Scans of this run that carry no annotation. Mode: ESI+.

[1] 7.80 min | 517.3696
M/Z | Height %
98.9849 | 5
173.0254 | 4
184.0732 | 12
341.3018 | 8
342.3055 | 12
343.3170 | 9
449.2042 | 5
517.3683 | 100

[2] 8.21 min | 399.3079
M/Z | Height %
163.0145 | 4
175.0162 | 8
231.0771 | 4
311.1878 | 5
329.1990 | 8
337.2030 | 14
399.3083 | 100

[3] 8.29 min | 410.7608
M/Z | Height %
86.0970 | 6
124.9976 | 6
137.1322 | 5
163.0140 | 7
184.0738 | 7
216.9765 | 5
319.1956 | 21
337.2044 | 100
338.2073 | 13
339.2226 | 10
355.2148 | 17
357.2354 | 5

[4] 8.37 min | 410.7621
M/Z | Height %
125.0009 | 9
163.0146 | 11
184.0732 | 8
319.1940 | 15
337.2048 | 100
338.2076 | 22
339.2127 | 6
355.2187 | 15
356.2184 | 4

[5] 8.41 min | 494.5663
M/Z | Height %
184.0736 | 4
337.2048 | 8
491.2998 | 4
494.5657 | 100

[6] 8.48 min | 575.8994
M/Z | Height %
271.1402 | 5
319.1944 | 18
337.2056 | 100
338.2086 | 9
339.2227 | 6
355.2149 | 17
356.2206 | 5
443.2520 | 6
502.3294 | 72
503.3335 | 35
504.3505 | 5
506.3600 | 7
573.4871 | 12

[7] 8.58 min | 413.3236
M/Z | Height %
86.0963 | 10
95.0859 | 4
124.9997 | 6
163.0157 | 16
184.0738 | 9
198.9686 | 5
216.9771 | 5
319.1924 | 20
320.1923 | 4
337.2040 | 100
338.2056 | 23
339.2210 | 7
355.2143 | 22
356.2232 | 5
413.3227 | 53

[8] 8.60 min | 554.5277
M/Z | Height %
156.1380 | 52
157.1429 | 6
184.0746 | 4
319.1969 | 4
337.2039 | 20
338.2026 | 6
339.2179 | 6
382.3719 | 6
444.2563 | 3
502.3311 | 18
503.3297 | 9
504.3438 | 4
506.3539 | 4
551.5020 | 3
554.5259 | 100

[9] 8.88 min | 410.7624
M/Z | Height %
86.0928 | 7
125.0012 | 15
163.0150 | 27
181.0233 | 7
184.0751 | 9
198.9696 | 6
271.1408 | 7
319.1940 | 26
337.2044 | 100
338.2072 | 29
339.2191 | 11
341.1947 | 6
355.2138 | 28

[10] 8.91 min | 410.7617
M/Z | Height %
124.9985 | 6
163.0111 | 12
184.0730 | 15
216.9753 | 5
319.1937 | 14
320.1972 | 7
337.2042 | 100
338.2096 | 22
355.2175 | 19

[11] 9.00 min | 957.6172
M/Z | Height %
135.1171 | 4
243.2119 | 6
261.2216 | 31
262.2234 | 4
263.2363 | 4
333.2455 | 5
335.2573 | 77
336.2614 | 16
337.2741 | 100
338.2771 | 27
339.2844 | 9
353.2662 | 5
597.4902 | 29
598.4901 | 10
599.4922 | 5
615.4982 | 85
616.4993 | 34
617.5068 | 10

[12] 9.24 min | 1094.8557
M/Z | Height %
496.3584 | 100
497.3582 | 28
498.3616 | 9
1094.8547 | 47

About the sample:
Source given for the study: food metagenome
MS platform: maXis
Study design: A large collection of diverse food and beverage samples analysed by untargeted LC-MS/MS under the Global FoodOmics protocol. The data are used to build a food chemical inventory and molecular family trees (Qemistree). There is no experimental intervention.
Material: organic rolled oats
Dataset: GFOP - subsets - Qemistree
MassIVE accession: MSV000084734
